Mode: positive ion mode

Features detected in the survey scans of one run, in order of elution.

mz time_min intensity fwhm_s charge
759.732 0.85 1.0e2 4 -
223.981 0.85 9.0e1 3 -
870.774 0.85 8.8e1 4 -
769.830 0.85 7.8e1 4 -
456.874 0.85 6.1e1 3 -
680.936 0.85 5.8e1 4 -
355.924 0.85 5.4e1 3 -
376.800 0.85 4.6e1 3 -
214.060 0.85 1.2e2 3 -
254.973 0.85 1.1e2 4 -
466.984 0.85 9.8e1 4 -
388.904 0.85 6.2e1 4 -
149.067 0.85 5.7e1 5 -
489.859 0.85 5.4e1 3 -
219.028 0.86 1.5e2 4 -
422.987 0.86 4.6e1 3 -
590.814 0.86 4.4e1 3 -
116.035 0.87 8.1e1 8 -
642.972 0.87 7.0e1 4 -
174.895 0.88 9.7e1 4 -
281.052 0.88 4.7e1 4 -
336.948 0.88 4.0e1 3 -
241.156 0.89 1.2e2 2 -
302.026 0.90 1.9e2 2 -
501.954 0.90 1.9e2 3 -
134.050 0.90 1.6e2 9 -
304.152 0.90 1.3e2 7 -
500.965 0.90 1.1e2 3 -
608.073 0.91 1.9e2 3 -
365.104 0.91 1.6e2 2 -
1464.011 0.91 1.1e2 2 -
593.083 0.91 6.7e1 4 -
939.027 0.92 1.3e2 7 -
624.075 0.92 1.1e2 3 -
921.027 0.92 1.1e2 7 -
1120.174 0.92 9.9e1 4 -
1098.084 0.92 8.3e1 3 -
490.029 0.92 7.4e1 6 -
458.190 0.92 6.5e1 3 -
249.039 0.92 6.0e1 8 -
1031.138 0.92 5.6e1 5 -
1356.129 0.92 5.5e1 6 -
871.066 0.93 1.3e2 5 -
177.061 0.93 1.1e2 10 -
372.117 0.93 1.0e2 6 -
1046.133 0.93 1.0e2 4 1
873.065 0.93 7.8e1 4 -
480.006 0.93 6.5e1 3 -
610.055 0.93 6.2e1 4 -
313.959 0.93 6.1e1 5 -
492.155 0.93 6.0e1 6 -
507.157 0.93 4.8e1 5 -
567.138 0.93 4.7e1 4 -
310.088 0.94 1.7e2 4 -
410.071 0.94 1.6e2 4 -
685.161 0.94 1.3e2 5 -
1045.147 0.94 1.2e2 3 -
769.089 0.94 1.1e2 3 -
1258.116 0.94 1.1e2 4 -
332.135 0.94 9.7e1 7 -
479.012 0.94 9.6e1 6 -
482.113 0.94 9.0e1 8 -
899.061 0.94 8.6e1 4 -
210.063 0.94 8.1e1 5 -
786.099 0.94 7.8e1 3 1
189.041 0.94 7.6e1 11 -
797.141 0.94 6.6e1 2 -
1071.315 0.94 6.6e1 7 -
233.059 0.94 6.4e1 4 -
626.036 0.94 5.9e1 4 -
687.169 0.94 5.9e1 4 -
1414.046 0.94 5.8e1 3 -
640.086 0.94 5.8e1 3 -
971.991 0.95 1.7e2 7 -
966.991 0.95 1.4e2 8 1
179.050 0.95 1.4e2 5 -
804.137 0.95 9.9e1 3 -
1043.180 0.95 9.6e1 6 -
647.176 0.95 6.7e1 6 -
973.999 0.95 6.1e1 4 -
238.038 0.95 4.2e1 7 -
970.006 0.96 1.7e2 4 -
460.204 0.96 1.7e2 4 -
956.983 0.96 1.3e2 4 -
1048.103 0.96 7.3e1 4 -
955.982 0.96 7.3e1 3 -
1068.102 0.96 7.0e1 3 -
1061.116 0.96 6.5e1 4 -
965.987 0.96 5.4e1 8 -
202.127 0.96 5.2e1 16 -
556.127 0.96 1.8e2 5 -
1078.100 0.96 1.1e2 7 -
1390.061 0.96 6.9e1 4 -
594.072 0.96 6.7e1 8 -
534.160 0.96 6.5e1 6 -
1403.066 0.96 6.0e1 4 -
1067.095 0.96 5.1e1 5 -
967.263 0.97 1.8e2 7 1
1080.102 0.97 9.0e1 6 1
1029.142 0.97 7.5e1 5 1
